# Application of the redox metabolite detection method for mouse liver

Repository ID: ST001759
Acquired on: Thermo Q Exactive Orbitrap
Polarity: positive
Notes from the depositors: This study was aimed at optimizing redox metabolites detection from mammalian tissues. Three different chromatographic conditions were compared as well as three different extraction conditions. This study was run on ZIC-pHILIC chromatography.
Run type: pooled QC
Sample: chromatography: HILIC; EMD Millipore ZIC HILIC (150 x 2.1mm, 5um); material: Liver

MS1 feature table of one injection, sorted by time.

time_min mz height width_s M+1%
6.81 344.892 3.4e4 107 -
6.81 878.812 2.4e4 35 -
6.81 251.070 2.1e4 29 -
6.81 344.227 1.8e4 21 -
6.84 148.097 5.9e4 21 -
6.84 174.992 4.5e4 439 -
6.84 175.023 2.9e4 18 -
6.84 214.191 2.9e4 54 -
6.84 131.086 2.6e4 15 -
6.84 193.159 2.4e4 75 -
6.84 191.128 2.1e4 42 -
6.84 404.309 1.9e4 15 -
6.86 127.050 5.1e4 18 -
6.86 188.129 3.5e4 100 -
6.86 654.566 2.5e4 9 -
6.86 242.284 2.3e4 11 -
6.86 494.352 2.2e4 11 -
6.86 445.120 2.2e4 53 -
6.86 122.096 2.1e4 12 -
6.86 96.044 1.9e4 11 -
6.86 215.164 1.6e4 12 -
6.89 282.119 3.6e4 23 -
6.89 279.180 2.6e4 45 -
6.89 333.146 2.5e4 71 -
6.89 483.408 2.5e4 17 -
6.89 164.107 2.2e4 9 -
6.89 477.397 2.0e4 12 -
6.89 410.186 1.8e4 9 -
6.91 175.071 2.7e4 18 -
6.91 382.876 2.5e4 21 -
6.91 171.096 2.4e4 18 -
6.94 158.045 2.6e4 11 -
6.94 304.102 2.5e4 17 -
6.94 259.190 2.4e4 44 -
6.94 473.102 1.9e4 20 -
6.94 698.253 1.7e4 20 -
6.97 274.910 4.8e4 89 -
6.97 304.899 4.2e4 167 -
6.97 550.217 2.1e4 23 -
6.97 173.201 2.1e4 41 -
